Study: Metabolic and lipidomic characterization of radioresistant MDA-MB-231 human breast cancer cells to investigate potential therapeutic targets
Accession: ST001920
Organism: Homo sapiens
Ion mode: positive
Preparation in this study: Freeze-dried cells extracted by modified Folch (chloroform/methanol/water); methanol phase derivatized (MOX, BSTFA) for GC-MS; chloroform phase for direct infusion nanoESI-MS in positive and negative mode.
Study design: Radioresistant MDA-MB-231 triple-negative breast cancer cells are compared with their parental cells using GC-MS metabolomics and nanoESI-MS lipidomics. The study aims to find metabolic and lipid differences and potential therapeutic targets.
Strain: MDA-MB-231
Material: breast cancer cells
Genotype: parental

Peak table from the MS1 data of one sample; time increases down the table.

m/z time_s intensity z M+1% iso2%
815.6 51 1.9e4 - - -
533.2 51 1.8e4 - - -
837.3 51 1.8e4 - - -
795.1 51 1.7e4 - - -
1037.0 51 3.2e4 - - -
686.1 52 2.4e4 - - -
735.6 52 2.3e4 - - -
776.6 52 1.9e4 - - -
806.5 52 1.9e4 - - -
1032.5 52 1.9e4 - - -
680.1 52 1.7e4 - - -
1015.0 52 1.7e4 - - -
720.2 52 2.8e4 - - -
790.2 52 2.8e4 - - -
748.4 52 2.3e4 - - -
1039.5 52 2.3e4 - - -
687.5 52 2.2e4 - - -
533.2 52 2.2e4 - - -
842.1 52 1.9e4 - - -
687.2 52 1.9e4 - - -
1019.8 52 1.7e4 - - -
639.2 52 1.7e4 - - -
669.2 52 1.7e4 - - -
576.1 52 2.6e4 - - -
1168.4 52 2.3e4 - - -
834.6 52 2.1e4 - - -
537.0 52 2.1e4 - - -
705.7 52 1.8e4 - - -
600.4 52 1.7e4 - - -
611.0 52 3.5e4 - - -
611.9 52 2.6e4 - - -
775.2 52 2.6e4 - - -
806.3 52 2.4e4 - - -
577.8 52 2.0e4 - - -
1015.4 52 1.9e4 1 62 -
792.5 52 1.8e4 1 68 -
1055.9 52 2.2e4 1 77 -
746.0 52 1.9e4 - - -
766.5 52 1.8e4 1 73 -
522.7 52 1.8e4 - - -
